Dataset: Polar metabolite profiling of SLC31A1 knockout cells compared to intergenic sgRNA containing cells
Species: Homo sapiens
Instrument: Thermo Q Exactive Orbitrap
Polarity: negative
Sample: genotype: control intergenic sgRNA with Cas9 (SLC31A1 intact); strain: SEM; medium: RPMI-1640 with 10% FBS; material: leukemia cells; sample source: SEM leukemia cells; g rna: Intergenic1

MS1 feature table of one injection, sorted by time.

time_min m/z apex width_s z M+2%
7.65 219.120 1.8e5 6 - -
7.65 287.970 1.5e5 15 - -
7.65 124.988 1.5e5 19 - -
7.65 363.074 1.0e5 13 - -
7.65 202.048 9.8e4 10 - -
7.65 269.030 8.8e4 23 - -
7.67 131.015 4.2e5 13 - -
7.67 139.051 1.1e5 13 - -
7.67 407.064 9.9e4 14 - -
7.69 226.036 4.7e5 14 - -
7.69 394.756 3.7e5 28 - -
7.69 365.975 2.4e5 7 - -
7.69 307.047 1.3e5 14 - -
7.69 351.978 1.3e5 10 - -
7.69 170.046 1.1e5 19 - -
7.71 234.991 4.7e5 8 - -
7.71 146.975 3.7e5 13 - -
7.71 341.018 3.4e5 8 - -
7.71 72.993 3.3e5 17 - -
7.71 274.037 2.5e5 14 - -
7.71 278.998 2.0e5 8 - -
7.71 296.013 2.0e5 10 - -
7.71 130.019 1.1e5 9 - -
7.73 106.996 1.3e6 10 - -
7.73 297.009 6.8e5 12 - -
7.73 96.977 3.2e5 87 - -
7.73 364.948 2.7e5 16 - -
7.73 215.067 2.2e5 13 - -
7.73 209.992 1.9e5 12 - -
7.73 303.985 1.7e5 13 - -
7.73 305.032 1.6e5 12 - -
7.73 164.986 1.4e5 9 - -
7.73 288.967 1.2e5 15 - -
7.73 203.037 1.2e5 12 - -
7.73 96.009 1.2e5 15 - -
7.73 301.085 9.7e4 9 - -
7.73 83.014 9.4e4 9 - -
7.73 223.009 8.8e4 14 - -
7.75 187.072 5.7e5 9 - -
7.75 149.046 4.4e5 10 - -
7.75 278.069 3.1e5 8 1 -
7.75 263.058 2.7e5 10 - -
7.75 312.969 1.1e5 7 - -
7.75 408.956 1.0e5 14 - -
7.75 328.048 1.0e5 14 - -
7.75 374.986 8.9e4 8 - -
7.77 286.970 1.2e6 16 - -
7.77 285.974 3.5e5 16 - -
7.77 345.083 3.2e5 16 - -
7.77 105.023 3.0e5 12 - -
7.77 169.062 1.3e5 10 - -
7.77 232.063 9.1e4 14 - -
7.79 272.041 1.2e6 13 1 -
7.79 304.048 3.7e5 8 - -
7.79 186.041 1.6e5 17 - -
7.79 610.011 1.1e5 9 - -
7.79 277.072 9.4e4 5 - -
7.79 462.895 9.3e4 32 - -
7.79 136.040 9.1e4 49 - -
7.81 472.942 2.1e5 23 - -
7.81 116.928 1.9e5 52 - -
7.81 142.999 1.8e5 10 - -
7.81 303.036 1.6e5 10 - -
7.81 221.030 1.3e5 15 - -
7.81 629.974 1.1e5 27 - -
7.81 233.155 1.1e5 71 - -
7.81 167.058 1.0e5 27 - -
7.83 233.030 8.0e5 12 - -
7.83 235.046 2.7e5 17 - -
7.83 387.057 2.5e5 19 - -
7.83 154.003 1.9e5 17 - -
7.83 214.985 1.8e5 50 - -
7.83 609.956 1.6e5 21 - -
7.83 444.965 1.5e5 21 - -
7.83 263.999 1.1e5 15 - -
7.83 212.057 1.0e5 14 - -
7.83 303.052 1.0e5 10 - -
7.83 622.995 9.5e4 12 - -
7.83 403.942 9.3e4 21 - -
7.83 614.006 8.8e4 8 - -
7.84 227.020 5.9e5 14 1 10
7.84 323.062 4.3e5 28 - -
7.84 793.942 3.5e5 23 - -
7.84 627.947 2.8e5 26 - -
7.84 87.885 2.0e5 23 - -
7.84 555.998 1.9e5 29 - -
7.84 550.919 1.5e5 13 - -
7.84 90.971 1.1e5 49 - -
7.84 365.073 1.1e5 14 - -
7.84 238.128 8.9e4 14 - -
7.86 255.233 1.0e6 5 - -
7.86 142.015 4.1e5 21 - -
7.86 578.931 3.0e5 15 1 -
7.86 394.930 2.4e5 7 - -
7.86 283.264 1.8e5 6 - -
7.86 120.999 1.5e5 20 - -
7.86 230.980 1.1e5 35 - -
7.86 107.991 1.1e5 7 - -
7.86 349.077 1.0e5 26 - -
7.86 193.072 9.5e4 8 - -
7.86 95.014 9.0e4 59 - -
7.88 154.996 2.0e5 15 - -
7.88 149.997 8.9e4 15 - -
7.90 187.025 1.5e6 14 1 -
7.90 165.019 3.5e5 88 - -
7.90 192.051 1.9e5 13 - -
7.90 273.025 1.7e5 14 - -
7.90 341.052 1.1e5 27 - -
7.90 292.964 9.2e4 20 - -
7.92 126.999 1.9e5 7 - -
7.92 127.008 1.9e5 12 - -
7.92 218.031 1.8e5 28 - -
7.92 93.034 1.7e5 43 - -
7.92 393.067 1.6e5 16 - -
7.92 157.014 1.6e5 12 - -
7.92 411.012 1.4e5 24 - -
7.92 171.066 1.0e5 28 - -
7.92 171.988 9.8e4 21 - -
7.94 106.996 1.4e6 9 - -
7.94 229.035 5.5e5 21 - -
7.94 210.041 4.7e5 14 - -
7.94 294.009 2.0e5 20 - -
7.94 251.041 1.1e5 19 - -
7.96 317.052 1.0e6 16 1 -
7.96 204.051 5.8e5 23 - -
7.96 217.035 5.0e5 17 - -
7.96 151.997 2.7e5 24 - -
7.96 153.991 2.0e5 21 - -
7.96 321.001 9.6e4 12 - -
7.98 129.008 3.1e5 16 - -
7.98 262.057 2.9e5 19 - -
7.98 198.060 2.5e5 43 - -
7.98 616.088 2.5e5 21 - -
7.98 272.883 1.7e5 22 - -
7.98 199.072 1.4e5 7 - -
7.98 305.000 1.1e5 22 - -
7.98 212.974 1.0e5 12 - -
7.98 197.958 1.0e5 7 - -
8.00 133.014 9.2e5 20 - -
8.00 197.977 4.7e5 28 - -
8.00 194.906 4.0e5 26 - -
8.00 108.003 3.4e5 19 - -
8.00 401.977 1.8e5 10 - -
8.00 364.001 1.6e5 20 - -
8.00 197.970 1.1e5 14 - -
8.02 403.061 8.5e5 21 1 8
8.02 371.987 4.0e5 19 - -
8.02 234.062 3.8e5 15 - -
8.02 122.991 3.3e5 28 - -
8.02 126.999 2.1e5 14 - -
8.02 401.123 1.2e5 24 - -
8.02 144.030 1.0e5 16 - -
8.04 131.035 4.9e5 9 - -
8.04 197.996 4.6e5 29 - -
8.04 460.960 3.0e5 26 - -
8.04 198.954 1.8e5 32 - -
8.04 381.079 1.7e5 13 - -
8.04 415.052 1.4e5 10 - -
8.04 419.034 1.3e5 20 - -
8.04 303.072 1.3e5 42 - -
8.04 370.991 1.1e5 20 - -
8.04 215.977 1.1e5 65 - -
8.04 179.056 1.1e5 19 - -
8.04 126.965 1.1e5 14 - -
8.04 191.056 9.1e4 12 - -
8.06 626.954 4.9e5 27 - -
8.06 154.003 2.0e5 24 - -
8.06 103.999 1.9e5 57 - -
8.06 166.015 1.6e5 39 - -
8.06 272.054 1.3e5 16 - -
8.06 198.003 1.2e5 24 - -
8.06 164.056 1.2e5 8 - -
8.08 389.073 1.3e6 14 1 -
8.08 229.959 5.3e5 10 - -
8.08 402.991 4.4e5 10 - -
8.08 277.943 3.6e5 29 - -
8.08 223.046 2.1e5 27 - -
8.08 197.999 2.1e5 23 - -
8.08 639.026 2.0e5 9 - -
8.08 232.046 2.0e5 12 - -
8.08 315.985 1.7e5 10 - -
8.08 181.062 1.2e5 9 - -
8.08 86.025 1.1e5 33 - -
8.08 271.046 9.2e4 26 - -
8.10 243.051 8.4e5 9 1 -
8.10 154.014 6.3e5 17 - -
8.10 273.061 5.4e5 14 - -
8.10 319.067 4.7e5 14 - -
8.10 321.083 3.7e5 16 - -
8.10 308.080 3.4e5 8 - -
8.10 153.991 2.6e5 41 - -
8.10 110.025 2.4e5 16 - -
8.10 808.123 2.4e5 9 - -
8.10 403.555 2.0e5 12 - -
8.10 172.025 1.5e5 21 - -
8.10 141.019 1.5e5 9 - -
8.10 301.057 1.4e5 22 - -
8.10 347.062 1.4e5 26 - -
8.10 348.055 1.4e5 7 - -
8.10 334.992 1.3e5 8 - -
8.10 243.062 1.2e5 7 - -
8.10 120.999 1.2e5 14 - -
8.10 202.044 1.2e5 15 - -
8.10 323.079 1.1e5 7 - -
8.10 307.083 1.0e5 7 - -
8.10 325.998 1.0e5 17 - -
8.10 262.988 8.9e4 13 - -
8.12 287.052 7.6e5 12 1 -
8.12 316.981 6.0e5 9 1 -
8.12 249.042 5.8e5 9 - -
8.12 239.004 4.9e5 9 - -
8.12 154.996 2.8e5 15 - -
8.12 295.067 2.3e5 7 - -
8.12 151.981 2.3e5 5 - -
8.12 407.083 2.2e5 14 - -
8.12 125.024 2.2e5 12 - -
8.12 335.079 1.8e5 8 - -
8.12 249.061 1.8e5 12 - -
8.12 248.046 1.6e5 10 - -
8.12 183.030 1.5e5 14 - -
8.12 245.030 1.2e5 37 - -
8.12 253.057 1.1e5 10 - -
8.14 197.978 4.5e5 24 - -
8.14 88.004 3.5e5 15 - -
8.14 111.020 3.3e5 10 - -
8.14 280.056 3.2e5 6 - -
8.14 313.056 2.2e5 10 - -
8.14 153.031 1.9e5 22 - -
8.14 238.007 1.3e5 9 - -
8.14 343.980 1.3e5 9 - -
8.14 363.074 1.3e5 9 - -
8.14 353.009 9.4e4 9 - -
8.14 375.057 9.2e4 20 - -
8.15 201.040 1.4e6 12 - -
8.15 328.013 1.1e6 12 1 -
8.15 278.056 5.7e5 8 - -
8.15 336.074 4.8e5 8 - -
8.15 197.979 3.9e5 6 - -
8.15 440.964 2.4e5 9 1 -
8.15 171.030 1.9e5 10 - -
8.15 153.992 1.8e5 7 - -
8.15 351.074 1.3e5 7 - -
8.15 437.093 1.1e5 8 - -
8.15 274.065 9.4e4 10 - -
8.15 379.069 9.4e4 6 - -
8.15 378.014 8.9e4 6 - -
8.17 344.976 5.3e5 10 - -
8.17 376.050 2.5e5 9 - -
8.17 197.913 2.2e5 38 - -
8.17 297.912 1.9e5 28 - -
8.17 394.760 1.6e5 20 - -
8.17 216.051 1.6e5 20 - -
8.17 361.990 1.2e5 9 - -
8.17 100.985 1.1e5 46 - -
8.17 395.063 1.0e5 8 - -
8.17 205.035 9.0e4 27 - -
8.19 362.986 2.0e5 7 - -
8.19 422.953 1.9e5 7 - -
8.19 558.998 1.8e5 15 - -
8.19 518.941 1.7e5 9 - -
8.19 266.002 1.6e5 9 - -
8.19 333.028 1.0e5 8 - -
8.19 157.087 9.6e4 8 - -
8.19 304.036 9.3e4 5 - -
8.19 561.988 8.9e4 13 - -
8.21 277.037 1.0e6 13 - -
8.21 349.014 7.5e5 10 1 -
8.21 305.024 5.4e5 12 - -
8.21 373.069 5.4e5 7 1 -
8.21 332.043 5.3e5 10 1 -
8.21 266.998 4.8e5 12 - -
8.21 362.054 3.8e5 16 - -
8.21 305.032 3.3e5 12 - -
8.21 276.041 2.4e5 12 - -
8.21 363.038 1.7e5 9 - -
8.21 167.021 1.7e5 8 - -
8.21 331.047 1.5e5 5 - -
8.21 431.031 1.3e5 6 - -
8.21 88.988 1.2e5 15 - -
8.21 395.168 1.2e5 7 - -
8.21 338.975 9.8e4 35 - -
8.23 365.084 5.1e5 9 - -
8.23 247.063 2.8e5 9 - -
8.23 451.090 1.1e5 5 - -
8.23 297.047 1.1e5 9 - -
8.23 323.043 1.1e5 9 - -
8.23 153.947 1.0e5 22 - -
8.23 143.035 9.2e4 10 - -
8.25 165.029 1.2e6 6 - -
8.25 290.056 3.4e5 12 - -
8.25 535.052 3.1e5 9 - -
8.25 593.959 3.0e5 24 - -
8.25 367.069 1.7e5 6 - -
8.25 262.950 1.6e5 10 - -
8.25 375.085 1.6e5 6 - -
8.25 346.992 1.5e5 6 - -
8.25 361.058 1.2e5 12 - -
8.25 109.041 1.2e5 8 - -
8.25 102.056 1.0e5 39 - -
8.27 291.053 1.3e6 10 - -
8.27 446.990 7.3e5 12 1 -
8.27 353.053 3.7e5 14 - -
8.27 163.081 2.8e5 6 - -
8.27 83.762 1.3e5 8 - -
8.27 381.989 1.1e5 14 - -
8.29 396.971 7.3e5 7 - -
8.29 164.984 5.3e5 10 - -
8.29 95.980 4.9e5 35 - -
8.29 162.970 4.5e5 9 - -
8.29 394.009 3.4e5 21 - -
8.29 139.994 2.0e5 88 - -
8.29 82.030 1.4e5 30 - -
8.31 101.004 1.7e5 6 - -
8.31 364.069 1.6e5 8 - -
8.33 449.006 7.4e5 8 - -
8.33 517.050 5.4e5 7 - -
8.33 292.072 3.9e5 12 - -
8.33 211.001 3.1e5 12 - -
8.33 195.051 2.9e5 13 - -
8.33 365.013 2.9e5 13 - -
8.33 85.010 2.1e5 16 - -
8.33 367.029 1.9e5 10 - -
8.33 85.008 1.8e5 9 - -
8.33 84.266 1.8e5 7 - -
8.33 165.062 1.7e5 14 - -
8.33 73.029 1.0e5 16 - -
8.35 351.055 1.3e6 15 1 -
8.35 487.039 5.6e5 9 - -
8.35 515.034 4.1e5 7 - -
8.35 451.022 3.3e5 8 - -
8.35 247.026 2.6e5 12 - -
8.35 123.902 2.6e5 9 - -
8.35 103.000 2.6e5 7 - -
8.35 220.147 2.4e5 14 - -
8.35 325.058 1.6e5 13 - -
8.37 373.045 9.9e5 8 - -
8.37 331.088 8.7e5 10 - -
8.37 323.008 7.4e5 7 - -
8.37 353.018 6.9e5 8 - -
8.37 325.023 6.5e5 9 - -
8.37 489.055 6.5e5 6 - -
8.37 262.062 5.5e5 15 - -
8.37 394.975 4.9e5 10 - -
8.37 163.080 4.8e5 10 - -
8.37 353.070 4.5e5 12 - -
8.37 355.034 4.1e5 7 - -
8.37 101.004 3.5e5 5 - -
8.37 461.060 2.8e5 6 - -
8.37 191.037 2.3e5 14 - -
8.37 374.113 2.0e5 20 - -
8.37 103.031 1.5e5 18 - -
8.39 89.024 1.3e6 35 - -
8.39 299.062 8.9e5 14 - -
8.39 418.995 8.4e5 10 - -
8.39 212.056 6.9e5 25 - -
8.39 321.044 5.7e5 14 - -
8.39 459.045 5.1e5 8 - -
8.39 71.014 4.6e5 17 - -
8.39 537.067 2.9e5 13 - -
8.39 203.037 2.8e5 18 - -
8.41 117.019 1.1e6 15 - -
8.41 295.013 7.2e5 7 - -
8.41 421.011 5.9e5 10 - -
8.41 181.072 4.7e5 12 - -
8.41 161.026 2.3e5 6 - -
8.41 387.041 1.4e5 8 - -
8.41 77.267 1.4e5 9 - -
8.42 391.001 7.0e5 9 - -
8.42 309.207 2.0e5 9 - -
8.42 194.997 1.9e5 20 - -
8.44 135.038 3.8e5 12 - -
8.44 357.030 2.6e5 7 - -
8.44 301.078 2.3e5 12 - -
8.46 134.989 5.3e5 17 - -
8.46 279.040 4.3e5 8 - -
8.46 99.008 3.3e5 10 - -
8.46 215.067 2.2e5 15 - -
8.46 128.007 1.8e5 10 - -
8.48 271.067 6.5e5 10 - -
8.48 189.040 5.2e5 15 - -
8.48 304.048 2.6e5 14 - -
8.48 185.009 1.8e5 8 - -
8.50 297.883 6.9e5 14 - -
8.50 316.991 5.7e5 13 - -
8.50 351.094 2.7e5 12 - -
8.50 185.969 2.7e5 13 - -
8.50 229.959 2.0e5 8 - -
8.50 132.900 1.8e5 7 - -
8.50 248.046 1.8e5 7 - -
8.50 324.064 1.2e5 5 - -
8.50 201.982 1.1e5 8 - -
8.52 295.885 9.4e5 14 - -
8.52 309.054 9.1e5 7 1 -
8.52 229.035 8.7e5 15 1 -
8.52 380.986 7.0e5 16 - -
8.52 257.030 2.7e5 15 - -
8.52 198.059 2.1e5 40 - -
8.52 192.988 2.1e5 6 - -
8.52 299.880 2.1e5 14 - -
8.52 301.056 1.7e5 6 - -
